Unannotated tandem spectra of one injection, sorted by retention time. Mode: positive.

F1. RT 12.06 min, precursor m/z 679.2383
Top (over 50%): 337.1027, 365.1354. High (20 to 50%): 366.1385. Mid (5 to 20%): 243.1065, 261.1038, 310.9551, 338.1041, 367.0181, 367.1430, 379.8285, 410.8572, 442.8091, 473.7151, 478.1779, 483.2245, 487.6718, 499.4463, 502.6617, 506.1526, 525.2637, 528.1602, 530.9925, 569.0863, 590.7072, 607.5796, 634.7561, 639.8898, 652.9692.

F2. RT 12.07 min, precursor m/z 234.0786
Top (over 50%): 211.9355. High (20 to 50%): 193.9305, 200.9274, 210.0318, 229.9627. Mid (5 to 20%): 123.1131, 146.9945, 154.9167, 184.8817, 198.0143, 205.0139, 210.9084, 211.8740, 212.0681, 215.0203, 215.9469.

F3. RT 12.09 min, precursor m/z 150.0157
Top (over 50%): 105.0322. Mid (5 to 20%): 95.0405, 106.0397, 122.0161, 126.9840, 131.9996, 133.0062, 140.0182.

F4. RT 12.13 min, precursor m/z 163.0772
Top (over 50%): 105.0325, 163.0760. Mid (5 to 20%): 84.9547, 117.9800. Low (up to 5%): 155.1022.

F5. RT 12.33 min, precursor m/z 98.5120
Top (over 50%): 86.0018, 87.0026, 96.0099. High (20 to 50%): 77.9973, 90.9346.

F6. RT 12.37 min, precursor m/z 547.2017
Top (over 50%): 337.1063. High (20 to 50%): 233.0740, 338.1120. Mid (5 to 20%): 151.9901, 234.0785, 284.8733, 321.9328, 337.0346, 339.1126, 391.0833, 399.7224, 406.0187, 417.0836, 428.9471, 432.7055, 441.8112, 451.0756, 455.4211, 466.2556, 469.8940, 517.9778, 519.3794, 525.9477, 526.9970. Low (up to 5%): 238.0301, 283.0222, 340.8192, 545.2745.

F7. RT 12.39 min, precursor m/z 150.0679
Top (over 50%): 105.0344. Mid (5 to 20%): 78.0396, 106.0340, 122.0177, 123.0239, 126.9730, 133.0130.

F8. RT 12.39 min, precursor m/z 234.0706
Top (over 50%): 211.9400. High (20 to 50%): 105.0309, 157.0797, 190.9655, 211.0654, 222.0730, 229.9120. Mid (5 to 20%): 83.0504, 111.0488, 161.9891, 168.9981, 187.1233, 194.9195, 209.9368, 218.0632.

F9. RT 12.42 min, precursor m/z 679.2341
Top (over 50%): 365.1347. High (20 to 50%): 337.1028, 366.1421. Mid (5 to 20%): 77.0398, 105.0319, 149.0570, 164.9308, 226.8879, 247.2486, 290.8672, 338.1007, 365.0400, 366.0915, 467.2118, 496.0516, 497.2670, 521.0206, 540.6047, 628.4222, 629.3690, 637.7783. Low (up to 5%): 309.9962, 340.1183, 533.7345, 535.6504, 558.2772, 569.0573, 596.3307.

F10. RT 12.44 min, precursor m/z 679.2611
Top (over 50%): 337.1049, 365.1357. High (20 to 50%): 366.1415. Mid (5 to 20%): 281.9923, 338.1065, 366.1152, 513.8654. Low (up to 5%): 197.1112, 259.9328, 261.1210, 298.0578, 337.8109, 338.0149, 344.9616, 369.0307, 377.7458, 447.0416, 459.8699, 463.7251, 473.7722, 517.9415, 534.8176, 565.1554, 578.7573, 582.5748, 592.7301, 607.3828, 610.3002.

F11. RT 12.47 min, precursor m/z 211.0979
Top (over 50%): 149.0592. High (20 to 50%): 105.0323. Mid (5 to 20%): 150.0645. Low (up to 5%): 105.0111, 106.0379, 193.1228, 193.9300.

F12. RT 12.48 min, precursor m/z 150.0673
Top (over 50%): 105.0340, 150.0634. Mid (5 to 20%): 106.0387, 119.0879, 126.9709, 127.9722, 139.0555, 140.9533.

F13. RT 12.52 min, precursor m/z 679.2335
Top (over 50%): 337.1046, 365.1358. Mid (5 to 20%): 366.1417, 367.1415, 575.8690. Low (up to 5%): 220.9902, 222.9724, 338.1099, 365.0897, 370.8554, 387.0410, 406.7717, 427.3399, 434.8391, 439.7104, 442.8599, 444.7646, 455.8355, 495.4177, 513.0266, 539.1276, 541.4257, 546.9921, 563.7884, 589.8575, 604.8002, 616.2041, 635.0534.

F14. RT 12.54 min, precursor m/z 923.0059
Top (over 50%): 923.0151. High (20 to 50%): 677.9744, 789.9902. Mid (5 to 20%): 228.9104, 229.9204, 247.9337, 250.9146, 266.9310, 321.9325, 341.9345, 433.9403, 453.9454, 545.9559, 546.9483, 565.9252, 565.9705, 790.9957. Low (up to 5%): 245.9212, 246.9223, 259.9337, 268.9181, 431.9487, 454.9486, 543.9569, 657.9487, 675.9798, 677.9058, 678.9654.

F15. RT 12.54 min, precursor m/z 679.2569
Top (over 50%): 365.1372. High (20 to 50%): 337.1038, 366.1416. Mid (5 to 20%): 149.0609, 338.1054. Low (up to 5%): 207.1058, 230.9861, 233.0799, 336.9780, 357.0153, 360.7990, 365.0599, 368.9277, 389.0981, 421.9842, 458.7378, 461.7648, 487.8470, 488.1359, 489.5057, 493.4900, 516.1584, 523.9545, 527.9948, 571.7571, 617.4644, 618.7892, 620.7670.

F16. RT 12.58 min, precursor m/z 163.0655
Top (over 50%): 105.0326. Mid (5 to 20%): 77.0400, 101.9655, 117.0574, 126.9601, 136.0703, 136.9529.

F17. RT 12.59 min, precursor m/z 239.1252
Top (over 50%): 163.0771. High (20 to 50%): 105.0326. Mid (5 to 20%): 77.0316, 117.0966, 150.9834, 178.9500, 181.9524, 189.0099, 191.0529, 196.9699, 211.9417, 213.9878, 235.0088. Low (up to 5%): 106.0324, 209.0141, 230.0711.

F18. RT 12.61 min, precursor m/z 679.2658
Top (over 50%): 337.1036, 365.1347. High (20 to 50%): 366.1395. Mid (5 to 20%): 149.0650, 338.1109, 396.9307, 426.3785, 434.8372, 521.1163, 583.2045, 630.6680, 635.9534, 640.6528. Low (up to 5%): 264.1997, 283.0282, 338.0565, 365.0452, 367.1459, 371.9555, 404.6771, 451.0563, 453.9182, 483.3989, 512.1180, 525.2142, 569.7087, 624.4584, 667.9429.

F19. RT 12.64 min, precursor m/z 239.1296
Top (over 50%): 163.0753. High (20 to 50%): 105.0339, 164.0786. Mid (5 to 20%): 79.0559, 105.0153, 106.0295, 106.0454, 115.9611, 117.0877, 118.0944, 123.0455, 132.9771, 149.0122, 174.0048, 177.1231, 183.0502, 206.9405, 210.9292, 211.9444, 215.0275, 226.0739, 230.9189. Low (up to 5%): 135.8977, 136.9295.

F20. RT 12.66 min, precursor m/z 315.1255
Top (over 50%): 149.0599. Mid (5 to 20%): 105.0323, 150.0642.

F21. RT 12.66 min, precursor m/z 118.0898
Top (over 50%): 100.0275, 112.9530.

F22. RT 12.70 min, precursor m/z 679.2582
Top (over 50%): 365.1362. High (20 to 50%): 337.1039, 366.1356. Mid (5 to 20%): 338.1046. Low (up to 5%): 127.0214, 147.1172, 168.1468, 246.9239, 338.8463, 339.1216, 344.8552, 367.1407, 379.1578, 391.0779, 395.0905, 440.9880, 470.8730, 479.4788, 485.0516, 490.8766, 509.3019, 526.7538, 540.1569, 577.1826, 599.9290, 611.1450, 615.5864.

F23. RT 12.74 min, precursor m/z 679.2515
Top (over 50%): 365.1362. High (20 to 50%): 337.1048. Mid (5 to 20%): 338.1094, 363.0003, 365.1779, 366.1403. Low (up to 5%): 149.0566, 254.0184, 338.0698, 339.1015, 390.8378, 412.0787, 433.0537, 452.2525, 467.0226, 483.0232, 541.8557, 549.7362, 551.5630, 558.4974, 561.5236, 570.9587, 583.8315, 598.8875, 629.0560, 638.9894, 676.5391.

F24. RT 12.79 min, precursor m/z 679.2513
Top (over 50%): 365.1363. High (20 to 50%): 337.1043, 366.1419. Mid (5 to 20%): 367.1371, 532.0060, 638.8353. Low (up to 5%): 149.0614, 229.1353, 283.0201, 285.9815, 337.0440, 338.1080, 345.9534, 393.7641, 462.8186, 485.3200, 518.9955, 524.7675, 528.6705, 540.9830, 550.9623, 552.7394, 574.7731, 583.9954, 615.7145, 661.3303, 667.7466, 672.5963.

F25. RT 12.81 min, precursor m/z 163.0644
Top (over 50%): 105.0331. Mid (5 to 20%): 91.0535, 117.9719, 140.0230, 145.0145, 160.0312.

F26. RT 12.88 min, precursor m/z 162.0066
Top (over 50%): 105.0329. High (20 to 50%): 99.0450, 138.9855. Mid (5 to 20%): 119.9968, 136.9571.

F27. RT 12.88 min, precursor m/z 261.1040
Top (over 50%): 98.0329, 136.9351, 149.0075, 159.9106, 162.9863, 197.0126, 198.9727, 217.0288, 224.9887, 229.9053, 229.9286, 231.9886, 237.9960. High (20 to 50%): 243.2094.

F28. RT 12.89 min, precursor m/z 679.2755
Top (over 50%): 337.1032, 365.1329. Mid (5 to 20%): 105.0325, 168.9927, 208.8674, 338.1068, 356.8421, 366.1364, 457.3101, 469.1336, 565.9416, 676.9627. Low (up to 5%): 171.0635, 197.0106, 215.0241, 352.9061, 364.9275, 364.9810, 386.8810, 439.9950, 480.5064, 502.9317, 518.9644, 526.3936, 542.7023, 576.7487, 578.8524, 634.7003.

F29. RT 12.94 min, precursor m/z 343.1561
Top (over 50%): 163.0742. High (20 to 50%): 105.0345. Mid (5 to 20%): 164.0766. Low (up to 5%): 106.0391, 117.9561, 149.0589, 165.0765, 179.0442, 283.0353, 285.0606, 299.0829, 302.9024, 303.0809, 308.0688, 309.0697, 316.9085, 321.8268.

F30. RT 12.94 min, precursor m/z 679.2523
Top (over 50%): 365.1370. High (20 to 50%): 337.1010. Mid (5 to 20%): 366.1409, 469.0733. Low (up to 5%): 105.0330, 154.9412, 222.0898, 269.0554, 270.9866, 338.1103, 339.1145, 341.1040, 342.8450, 357.1942, 366.0724, 391.0885, 406.8629, 476.7996, 479.5528, 512.8400, 544.7057, 550.5778, 553.3998, 571.4087, 623.5889, 624.7559, 634.2855, 640.6048.

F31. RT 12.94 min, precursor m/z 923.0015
Top (over 50%): 789.9883, 923.0118. High (20 to 50%): 247.9310, 321.9311, 565.9647, 677.9793. Mid (5 to 20%): 245.9398, 250.9112, 339.9362, 413.9434, 453.9516, 543.9603, 545.9600, 546.9540, 563.9628, 566.9489, 678.9897, 790.9927. Low (up to 5%): 175.9941, 232.9247, 248.9156, 249.9268, 343.9308, 433.9433, 451.9496, 657.9827, 675.9774, 791.9980.

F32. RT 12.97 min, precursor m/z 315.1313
Top (over 50%): 149.0598. Mid (5 to 20%): 105.0325, 150.0633. Low (up to 5%): 291.9016.

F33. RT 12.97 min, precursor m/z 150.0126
Top (over 50%): 105.0342. Mid (5 to 20%): 95.0507, 126.9707, 150.0158. Low (up to 5%): 106.0351.

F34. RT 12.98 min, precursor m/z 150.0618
Top (over 50%): 105.0325. High (20 to 50%): 150.0622. Mid (5 to 20%): 77.0399, 92.0600, 95.0463, 99.0022, 131.9960.

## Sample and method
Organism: Homo sapiens
Acquired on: maXis
Preparation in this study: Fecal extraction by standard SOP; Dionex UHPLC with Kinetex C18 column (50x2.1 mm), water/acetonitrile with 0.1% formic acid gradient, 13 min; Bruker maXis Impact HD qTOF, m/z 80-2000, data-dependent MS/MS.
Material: feces
Title: Danone fermentation study
Tags: fecal, fermentation, fermented foods
Accession: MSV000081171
